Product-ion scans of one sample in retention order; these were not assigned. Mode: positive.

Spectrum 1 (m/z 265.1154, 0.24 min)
(70.065, 54)
(81.044, 60)
(84.080, 126)
(98.973, 304)
(110.974, 63)
(114.051, 51)
(122.070, 999)
(123.072, 63)
(136.931, 100)
(144.047, 409)
(144.979, 64)
(158.996, 82)
(167.080, 42)
(177.003, 54)

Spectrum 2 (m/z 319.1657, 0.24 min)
(70.063, 470)
(84.079, 538)
(110.070, 355)
(114.065, 398)
(116.070, 999)
(128.068, 361)
(130.093, 299)
(156.075, 292)
(158.092, 453)
(175.118, 542)
(204.096, 969)
(256.131, 315)
(274.140, 740)
(301.150, 523)

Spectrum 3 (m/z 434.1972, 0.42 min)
(127.085, 425)
(159.057, 159)
(169.095, 999)
(201.069, 825)
(240.169, 213)
(257.197, 257)
(267.181, 149)
(272.142, 218)
(289.165, 160)
(306.130, 143)
(323.156, 454)
(374.167, 176)
(392.177, 392)
(416.177, 184)

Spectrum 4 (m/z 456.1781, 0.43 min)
(261.169, 288)
(279.178, 999)
(306.895, 281)
(345.136, 295)
(371.120, 257)
(390.210, 515)

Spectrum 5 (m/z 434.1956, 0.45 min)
(112.039, 204)
(112.111, 146)
(127.087, 361)
(159.057, 261)
(169.096, 999)
(170.097, 164)
(201.069, 911)
(289.172, 318)
(306.129, 272)
(323.156, 261)
(374.171, 204)
(392.177, 460)
(416.176, 226)
(417.169, 174)

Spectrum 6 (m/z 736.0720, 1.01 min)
(115.037, 55)
(622.020, 160)
(644.011, 999)
(645.011, 145)

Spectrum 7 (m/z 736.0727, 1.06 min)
(115.036, 51)
(622.028, 129)
(644.010, 999)
(645.014, 123)

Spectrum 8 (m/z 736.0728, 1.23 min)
(115.036, 111)
(376.513, 45)
(644.011, 999)
(645.012, 160)

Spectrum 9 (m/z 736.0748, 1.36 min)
(115.034, 143)
(622.030, 57)
(644.008, 999)
(645.008, 112)
(646.025, 46)

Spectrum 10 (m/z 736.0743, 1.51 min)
(115.033, 127)
(622.032, 73)
(644.012, 999)
(645.008, 117)

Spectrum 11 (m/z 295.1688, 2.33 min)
(84.080, 124)
(133.074, 74)
(137.056, 64)
(158.925, 77)
(176.937, 67)
(177.101, 112)
(195.112, 999)
(196.115, 136)

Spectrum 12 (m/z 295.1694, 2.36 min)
(83.048, 79)
(101.057, 48)
(133.073, 210)
(149.105, 54)
(177.102, 110)
(195.086, 46)
(195.112, 999)
(196.114, 162)

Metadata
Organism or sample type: Mus musculus
MS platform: maXis
Run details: material: feces; time: day 5 of C21; treatment: control virus (no DREADD) with C21; genotype: TH-Cre
